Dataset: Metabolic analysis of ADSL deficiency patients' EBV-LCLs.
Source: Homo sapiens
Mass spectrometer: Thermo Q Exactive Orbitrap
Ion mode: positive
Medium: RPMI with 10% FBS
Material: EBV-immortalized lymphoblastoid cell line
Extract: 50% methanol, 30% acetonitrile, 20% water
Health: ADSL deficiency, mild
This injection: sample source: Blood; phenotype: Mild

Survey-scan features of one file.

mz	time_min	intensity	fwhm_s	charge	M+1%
223.133	12.27	7.8e4	27	-	-
109.101	12.27	7.5e4	23	-	-
156.066	12.27	7.5e4	33	-	-
128.071	12.29	3.2e5	408	-	-
447.068	12.29	2.5e5	10	-	-
107.070	12.29	1.1e5	57	-	-
112.039	12.29	1.0e5	65	-	-
170.081	12.31	1.9e5	366	-	-
212.062	12.31	1.6e5	8	-	-
203.103	12.31	1.4e5	140	-	-
169.097	12.31	1.0e5	87	-	-
155.107	12.31	1.0e5	30	-	-
373.911	12.31	9.5e4	32	-	-
228.123	12.34	1.5e5	165	-	-
191.066	12.34	1.4e5	8	-	-
254.139	12.34	8.8e4	150	-	-
316.961	12.34	8.8e4	38	-	-
178.107	12.34	8.6e4	111	-	-
148.060	12.36	5.5e5	35	-	-
188.092	12.36	2.5e5	391	-	-
380.858	12.36	2.0e5	47	-	-
173.092	12.36	2.0e5	379	-	-
250.988	12.36	1.4e5	61	-	-
148.080	12.36	1.2e5	47	-	-
133.061	12.36	1.1e5	44	-	-
256.154	12.36	8.1e4	18	-	-
241.144	12.36	8.1e4	61	-	-
115.075	12.36	8.0e4	95	-	-
98.984	12.38	3.9e5	6	-	-
246.133	12.38	1.1e5	203	-	-
214.107	12.38	9.6e4	48	-	-
126.091	12.38	8.2e4	94	-	-
190.957	12.38	7.1e4	10	-	-
104.094	12.40	2.8e5	13	-	-
168.102	12.40	1.0e5	72	-	-
105.954	12.40	9.8e4	207	-	-
261.037	12.40	8.3e4	5	-	-
142.086	12.42	1.9e5	291	-	-
198.112	12.42	1.6e5	133	-	-
203.007	12.42	1.2e5	49	-	-
117.091	12.42	9.2e4	72	-	-
132.066	12.44	3.2e5	116	-	-
458.861	12.44	1.6e5	47	-	-
167.082	12.44	1.6e5	212	-	-
478.835	12.44	1.6e5	39	-	-
111.044	12.44	1.5e5	383	-	-
212.081	12.44	1.3e5	14	-	-
288.253	12.44	1.1e5	48	-	-
182.085	12.44	1.0e5	10	-	-
258.110	12.44	1.0e5	43	-	-
436.879	12.44	1.0e5	27	-	-
153.091	12.44	9.6e4	379	-	-
239.128	12.44	7.5e4	24	-	-
141.066	12.46	1.4e5	144	-	-
116.107	12.46	1.0e5	20	-	-
247.094	12.48	5.3e5	37	1	15
104.137	12.48	2.0e5	9	-	-
232.118	12.48	1.3e5	165	-	-
104.100	12.48	9.6e4	21	-	-
164.136	12.48	9.0e4	47	-	-
112.076	12.48	8.9e4	225	-	-
153.066	12.48	8.8e4	168	-	-
452.843	12.48	8.7e4	23	-	-
273.037	12.48	8.2e4	10	-	-
422.036	12.50	5.8e5	11	-	-
405.009	12.50	4.5e5	11	-	-
589.044	12.50	2.6e5	13	-	-
202.107	12.50	1.8e5	399	-	-
212.112	12.50	1.2e5	42	-	-
244.118	12.50	1.2e5	24	-	-
212.011	12.50	1.0e5	40	-	-
268.154	12.50	8.5e4	62	-	-
118.082	12.50	8.1e4	198	-	-
132.115	12.50	8.0e4	9	-	-
206.102	12.52	1.3e5	47	-	-
611.025	12.52	9.1e4	9	-	-
191.128	12.52	8.9e4	264	-	-
242.139	12.52	7.3e4	24	-	-
166.086	12.54	1.1e5	233	-	-
210.113	12.54	8.5e4	71	-	-
283.175	12.54	7.9e4	44	-	-
111.055	12.57	1.7e5	409	-	-
180.102	12.57	1.1e5	119	-	-
212.059	12.57	8.6e4	8	-	-
313.112	12.57	7.3e4	5	-	-
201.160	12.57	7.1e4	20	-	-
172.097	12.59	2.2e5	407	-	-
174.076	12.59	1.3e5	163	-	-
134.045	12.59	1.1e5	9	-	-
200.092	12.59	8.4e4	41	-	-
199.108	12.61	1.3e5	166	-	-
177.051	12.61	1.1e5	9	-	-
212.077	12.61	9.5e4	14	-	-
267.159	12.61	8.9e4	324	-	-
95.024	12.61	7.5e4	81	-	-
171.120	12.63	7.3e4	58	-	-
618.199	12.65	2.4e5	18	-	-
617.823	12.65	2.0e5	26	-	-
354.285	12.65	9.7e4	56	-	-
224.186	12.65	7.2e4	21	-	-
706.369	12.67	2.3e5	13	-	-
216.123	12.67	1.3e5	384	-	-
155.081	12.67	1.1e5	114	-	-
618.449	12.67	9.7e4	21	-	-
283.154	12.67	9.4e4	9	-	-
152.057	12.67	8.2e4	13	-	-
169.086	12.67	7.7e4	15	-	-
261.200	12.67	7.7e4	6	-	-
618.074	12.69	2.6e5	30	-	-
364.065	12.69	2.5e5	13	-	-
161.092	12.69	9.8e4	218	-	-
262.907	12.71	7.5e5	69	-	-
360.884	12.71	2.4e5	58	-	-
706.226	12.71	2.3e5	27	-	-
480.843	12.71	1.7e5	38	-	-
260.197	12.73	5.4e5	13	-	-
98.984	12.73	3.2e5	10	-	-
382.866	12.73	2.7e5	45	-	-
706.082	12.73	2.6e5	24	-	-
705.938	12.73	1.8e5	29	-	-
372.186	12.73	7.2e4	20	-	-
617.948	12.75	3.0e5	28	-	-
617.697	12.75	1.7e5	10	-	-
171.102	12.75	8.5e4	37	-	-
375.115	12.78	6.5e5	10	1	16
618.323	12.78	2.2e5	24	-	-
280.165	12.78	1.0e5	80	-	-
261.037	12.78	1.0e5	11	-	-
502.824	12.78	7.4e4	29	-	-
163.098	12.78	7.4e4	19	-	-
139.098	12.80	1.3e5	21	-	-
278.063	12.80	9.5e4	9	-	-
283.019	12.80	9.5e4	8	-	-
199.181	12.80	7.3e4	19	-	-
422.036	12.82	4.2e5	18	-	-
484.276	12.82	1.7e5	11	-	-
140.082	12.82	1.4e5	19	-	-
258.663	12.82	1.2e5	15	-	-
600.801	12.82	8.8e4	29	-	-
129.102	12.84	8.2e5	159	-	-
98.984	12.84	3.6e5	11	-	-
277.103	12.84	2.4e5	9	-	-
162.076	12.84	1.1e5	168	-	-
122.071	12.86	4.7e5	20	-	-
144.048	12.86	3.1e5	19	-	-
300.892	12.86	9.8e4	66	-	-
215.023	12.86	8.6e4	20	-	-
405.009	12.88	1.7e5	15	-	-
426.991	12.88	1.1e5	21	-	-
237.196	12.88	7.6e4	96	-	-
142.948	12.90	9.0e5	137	-	-
744.082	12.90	1.3e5	14	-	-
297.916	12.90	1.0e5	87	-	-
319.898	12.90	9.0e4	76	-	-
448.973	12.90	7.8e4	9	-	-
205.155	12.92	3.0e5	15	-	-
183.975	12.92	2.9e5	122	-	-
117.066	12.92	1.6e5	253	-	-
168.066	12.92	1.3e5	97	-	-
221.138	12.92	8.1e4	54	-	-
282.170	12.92	7.3e4	19	-	-
196.097	12.97	9.9e4	227	-	-
404.848	12.97	8.3e4	29	-	-
613.159	13.01	3.1e5	16	1	27
270.148	13.01	1.5e5	58	-	-
307.083	13.03	1.4e5	13	-	-
304.161	13.03	1.1e5	8	-	-
262.144	13.03	7.8e4	115	-	-
212.087	13.05	4.0e5	41	-	-
98.984	13.05	3.7e5	9	-	-
212.080	13.05	1.7e5	15	-	-
134.118	13.05	1.1e5	62	-	-
529.987	13.07	2.2e5	23	-	-
156.077	13.07	1.9e5	69	-	-
238.038	13.07	7.6e4	6	-	-
831.585	13.09	9.1e4	11	-	-
328.160	13.09	8.7e4	13	-	-
212.064	13.11	1.7e5	19	-	-
212.124	13.11	9.4e4	10	-	-
710.650	13.13	3.1e5	30	-	-
509.007	13.13	2.9e5	24	1	33
746.098	13.13	2.3e5	9	-	-
621.945	13.13	2.1e5	13	-	-
212.011	13.13	9.7e4	46	-	-
302.147	13.13	7.1e4	43	-	-
315.158	13.15	3.4e5	30	-	-
570.999	13.15	2.1e5	23	-	-
525.030	13.15	1.5e5	29	-	-
212.081	13.15	1.5e5	18	-	-
218.102	13.15	1.2e5	216	-	-
723.930	13.15	1.1e5	19	-	-
182.081	13.15	9.0e4	394	-	-
423.183	13.15	8.2e4	23	-	-
397.165	13.15	8.0e4	10	-	-
590.089	13.15	7.9e4	6	-	-
212.179	13.15	7.4e4	44	-	-
831.919	13.15	7.2e4	25	-	-
827.922	13.18	7.8e5	38	-	-
621.569	13.18	6.1e5	47	-	-
404.025	13.18	2.0e5	20	-	-
444.032	13.18	1.6e5	9	-	-
342.202	13.18	1.0e5	38	-	-
831.752	13.18	9.3e4	15	-	-
117.102	13.18	7.6e4	57	-	-
621.193	13.20	6.7e5	41	2	63
827.755	13.20	3.5e5	27	1	71
109.101	13.20	7.3e4	16	-	-
86.096	13.22	9.1e4	43	-	-
175.144	13.26	7.9e5	13	1	9
262.898	13.26	1.1e5	18	-	-
830.587	13.26	1.1e5	9	3	166
263.087	13.26	9.5e4	8	-	-
164.921	13.28	1.3e5	19	-	-
212.113	13.28	1.2e5	27	-	-
223.096	13.28	8.8e4	33	-	-
112.039	13.28	7.6e4	30	-	-
710.507	13.30	6.3e5	24	-	-
828.590	13.30	4.5e5	44	-	-
154.086	13.30	1.2e5	141	-	-
249.072	13.30	1.1e5	8	-	-
621.444	13.32	9.0e5	33	-	-
712.076	13.32	2.5e5	27	-	-
399.145	13.32	1.7e5	38	-	-
139.050	13.32	1.7e5	15	-	-
831.752	13.32	1.0e5	6	-	-
709.648	13.35	6.5e5	33	-	-
261.121	13.35	5.4e5	109	1	12
712.219	13.35	2.5e5	43	-	-
155.118	13.35	7.6e4	56	-	-
230.175	13.35	7.4e4	10	-	-
712.506	13.37	2.2e5	32	-	-
623.193	13.37	1.2e5	20	-	-
621.819	13.39	2.6e5	29	-	-
830.754	13.39	2.2e5	15	-	-
710.794	13.39	1.8e5	38	-	-
828.924	13.41	1.4e5	24	-	-
177.087	13.41	9.6e4	153	-	-
623.443	13.41	8.3e4	29	-	-
238.144	13.41	7.5e4	6	-	-
235.080	13.43	3.8e5	162	-	-
98.984	13.43	3.7e5	23	-	-
621.068	13.43	2.7e5	29	-	-
198.124	13.43	1.4e5	76	-	-
623.318	13.43	1.2e5	20	-	-
173.081	13.43	1.2e5	32	-	-
212.081	13.43	1.0e5	17	-	-
138.091	13.43	8.3e4	67	-	-
712.792	13.43	8.2e4	14	-	-
128.082	13.43	7.5e4	22	-	-
151.112	13.43	7.3e4	11	-	-
156.113	13.43	7.2e4	19	-	-
124.076	13.45	7.3e4	73	-	-
118.090	13.47	1.5e5	19	-	-
712.649	13.49	1.3e5	10	-	-
240.171	13.52	7.2e4	79	-	-
712.362	13.54	2.4e5	39	-	-
212.106	13.54	2.2e5	22	-	-
139.050	13.54	1.2e5	9	-	-
209.069	13.54	1.0e5	59	-	-
623.568	13.54	9.3e4	11	-	-
147.113	13.54	7.1e4	10	-	-
711.932	13.56	1.6e5	11	-	-
404.848	13.56	7.6e4	37	-	-
831.088	13.58	9.6e4	28	2	95
164.930	13.62	7.1e5	178	-	-
103.087	13.62	2.0e5	16	-	-
606.084	13.62	1.0e5	8	-	-
290.161	13.62	7.4e4	27	-	-
164.128	13.64	5.9e5	18	-	-
126.091	13.64	8.7e4	290	-	-
164.107	13.66	7.5e4	15	-	-
444.032	13.68	1.3e5	27	-	-
306.871	13.71	1.2e5	116	-	-
118.090	13.71	7.1e4	19	-	-
98.984	13.73	3.2e5	13	-	-
275.104	13.73	2.1e5	96	-	-
205.155	13.73	1.0e5	10	-	-
251.164	13.73	9.3e4	161	-	-
220.925	13.73	9.2e4	144	-	-
268.154	13.73	8.6e4	87	-	-
341.880	13.73	7.5e4	54	-	-
233.655	13.75	7.9e4	9	-	-
623.444	13.77	1.2e5	28	-	-
168.065	13.77	7.8e4	25	-	-
98.060	13.77	7.1e4	19	-	-
502.002	13.79	2.4e5	27	-	-
284.889	13.79	2.0e5	107	-	-
217.950	13.79	1.6e5	122	-	-
831.752	13.79	1.1e5	13	-	-
340.884	13.79	7.9e4	89	-	-
139.050	13.81	1.5e5	14	-	-
192.123	13.81	8.4e4	28	-	-
92.071	13.81	8.4e4	181	-	-
445.165	13.83	8.8e4	99	-	-
199.180	13.83	8.0e4	24	-	-
161.128	13.85	2.3e5	13	-	-
388.190	13.85	1.8e5	26	-	-
484.976	13.85	1.1e5	29	-	-
168.102	13.85	8.1e4	8	-	-
98.984	13.90	3.9e5	13	-	-
216.066	13.90	3.6e5	173	1	17
830.587	13.92	1.0e5	6	-	-
506.958	13.92	7.5e4	10	-	-
214.647	13.96	1.4e5	10	-	-
250.038	13.96	9.7e4	10	-	-
252.159	13.96	7.6e4	143	-	-
405.199	13.98	2.7e5	173	-	-
236.073	13.98	2.4e5	166	-	-
212.106	13.98	1.8e5	28	-	-
244.079	13.98	8.7e4	144	-	-
118.090	13.98	7.3e4	21	-	-
168.066	14.00	8.6e4	38	-	-
204.922	14.05	1.9e5	140	-	-
248.912	14.05	8.3e4	68	-	-
242.907	14.05	8.3e4	116	-	-
185.129	14.07	6.5e5	17	-	-
168.102	14.07	7.5e4	38	-	-
98.984	14.09	3.4e5	6	-	-
298.187	14.09	3.0e5	14	-	-
124.076	14.09	8.1e4	28	-	-
357.249	14.13	4.4e5	15	1	23
212.081	14.16	9.4e4	72	-	-
250.051	14.20	8.0e5	140	-	-
179.128	14.20	5.8e5	5	-	-
193.095	14.20	2.1e5	139	-	-
185.630	14.20	1.3e5	15	-	-
118.090	14.20	7.8e4	14	-	-
306.254	14.20	7.5e4	24	-	-
128.107	14.20	7.5e4	54	-	-
185.117	14.20	7.4e4	24	-	-
159.113	14.20	7.1e4	10	-	-
98.984	14.22	4.0e5	17	-	-
139.050	14.22	1.7e5	23	-	-
621.820	14.22	1.5e5	24	-	-
101.107	14.22	9.8e4	250	-	-
123.092	14.22	7.4e4	26	-	-
237.170	14.24	9.1e4	271	-	-
165.068	14.26	7.5e4	28	-	-
201.160	14.26	7.5e4	21	-	-
243.158	14.30	6.8e5	10	2	18
186.912	14.30	2.2e5	154	-	-
226.068	14.30	1.6e5	160	-	-
239.932	14.30	1.5e5	147	-	-
266.897	14.30	9.9e4	133	-	-
269.111	14.30	9.8e4	145	-	-
221.138	14.30	8.5e4	56	-	-
212.112	14.30	8.3e4	24	-	-
226.937	14.30	7.1e4	20	-	-
827.755	14.33	1.1e5	6	-	-
483.992	14.33	7.4e4	9	-	-
712.075	14.35	8.6e4	27	-	-
191.164	14.35	8.1e4	136	-	-
115.087	14.41	3.8e5	17	-	-
139.050	14.43	1.1e5	10	-	-
202.144	14.45	8.0e4	14	-	-
226.904	14.47	2.3e5	245	-	-
146.165	14.56	6.9e5	285	-	-
98.984	14.56	3.9e5	9	-	-
87.092	14.56	3.4e5	125	-	-
712.363	14.56	7.7e4	13	-	-
231.134	14.58	9.2e4	92	-	-
189.135	14.62	2.6e5	14	-	-
144.102	14.64	7.8e5	14	1	10
183.110	14.64	1.0e5	13	-	-
710.649	14.66	7.4e4	11	-	-
140.071	14.69	1.2e5	182	-	-
150.128	14.69	7.2e4	167	-	-
98.984	14.71	3.8e5	19	-	-
201.160	14.73	7.3e4	52	-	-
290.160	14.73	7.2e4	32	-	-
175.144	14.75	2.9e5	15	-	-
212.109	14.75	7.1e4	56	-	-
255.098	14.77	3.0e5	20	-	-
621.694	14.79	1.1e5	24	-	-
712.505	14.79	9.2e4	9	-	-
237.148	14.79	7.8e4	46	-	-
214.069	14.79	7.3e4	25	-	-
344.059	14.81	1.9e5	10	-	-
155.054	14.85	7.2e4	119	-	-
139.050	14.88	1.5e5	28	-	-
173.081	14.88	1.2e5	112	-	-
212.081	14.88	8.7e4	46	-	-
182.118	14.88	8.6e4	129	-	-
118.091	14.88	7.1e4	9	-	-
712.362	14.92	1.0e5	8	-	-
140.071	14.96	7.9e4	25	-	-
139.050	15.05	1.2e5	9	-	-
256.154	15.07	9.1e4	29	-	-
120.066	15.11	7.3e4	62	-	-
98.984	15.17	3.8e5	10	-	-
710.650	15.20	8.1e4	10	-	-
621.444	15.22	1.2e5	10	-	-
228.084	15.22	1.1e5	157	-	-
260.880	15.24	1.4e5	115	-	-
348.990	15.24	9.3e4	162	-	-
154.059	15.24	7.3e4	51	-	-
256.165	15.26	2.4e5	402	-	-
827.753	15.26	7.4e4	23	-	-
138.091	15.26	7.2e4	37	-	-
268.154	15.28	7.6e4	34	-	-
